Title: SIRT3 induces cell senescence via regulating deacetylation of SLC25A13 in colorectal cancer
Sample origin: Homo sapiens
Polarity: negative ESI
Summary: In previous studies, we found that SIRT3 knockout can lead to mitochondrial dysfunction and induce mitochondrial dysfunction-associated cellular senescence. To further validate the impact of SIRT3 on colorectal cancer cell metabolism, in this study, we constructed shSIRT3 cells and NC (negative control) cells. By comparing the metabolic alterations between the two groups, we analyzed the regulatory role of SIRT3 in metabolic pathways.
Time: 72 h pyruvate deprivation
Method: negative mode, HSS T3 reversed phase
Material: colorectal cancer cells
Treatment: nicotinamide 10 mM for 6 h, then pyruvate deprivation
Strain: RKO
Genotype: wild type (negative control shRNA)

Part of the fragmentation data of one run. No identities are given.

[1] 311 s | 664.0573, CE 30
1. 78.9570 [6]
2. 214.9324 [7]
3. 215.9408 [5]
4. 228.9492 [5]
5. 230.9517 [18]
6. 232.9434 [8]
7. 237.0188 [9]
8. 256.9666 [4]
9. 271.0070 [5]
10. 312.9808 [6]
11. 314.9968 [29]
12. 358.9866 [100]
13. 359.9923 [21]
14. 542.0554 [5]
15. 664.0543 [6]

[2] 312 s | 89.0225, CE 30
1. 60.9913 [38]
2. 87.0068 [2]
3. 89.0225 [100]

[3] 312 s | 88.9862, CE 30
1. 60.9913 [100]
2. 70.0154 [7]
3. 71.0121 [8]
4. 87.0070 [4]
5. 88.9862 [53]

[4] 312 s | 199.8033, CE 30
1. 88.0383 [3]
2. 88.9861 [5]
3. 103.9183 [6]
4. 110.9680 [10]
5. 139.1108 [4]
6. 143.9075 [3]
7. 162.8373 [67]
8. 164.8344 [60]
9. 199.8033 [100]

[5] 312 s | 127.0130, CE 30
1. 82.0279 [24]
2. 84.0435 [9]
3. 87.9894 [4]
4. 127.0129 [100]

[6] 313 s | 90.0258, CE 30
1. 56.9593 [2]
2. 60.9913 [15]
3. 61.9947 [8]
4. 62.9955 [7]
5. 71.0306 [1]
6. 90.0259 [100]

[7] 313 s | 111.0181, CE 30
1. 67.0170 [1]
2. 67.0281 [1]
3. 78.9570 [1]
4. 111.0181 [100]

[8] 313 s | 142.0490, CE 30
1. 59.0121 [4]
2. 85.0275 [6]
3. 87.0687 [4]
4. 99.0432 [8]
5. 100.0382 [4]
6. 114.0542 [8]
7. 115.0377 [4]
8. 142.0490 [100]

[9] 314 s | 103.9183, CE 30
1. 59.0120 [8]
2. 68.0572 [1]
3. 71.0314 [1]
4. 72.0075 [1]
5. 72.9914 [18]
6. 74.0229 [3]
7. 75.0068 [17]
8. 98.8757 [1]
9. 103.9183 [100]

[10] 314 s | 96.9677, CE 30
1. 78.9572 [100]
2. 96.9678 [18]

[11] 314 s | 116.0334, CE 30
1. 59.0121 [5]
2. 72.0435 [5]
3. 73.0277 [100]
4. 74.0229 [6]
5. 98.0230 [5]
6. 99.0070 [9]
7. 99.9239 [21]
8. 116.0334 [12]

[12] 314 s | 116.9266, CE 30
1. 59.0121 [3]
2. 72.0074 [4]
3. 73.0277 [77]
4. 74.0229 [8]
5. 99.0069 [7]
6. 99.9239 [14]
7. 116.9267 [100]
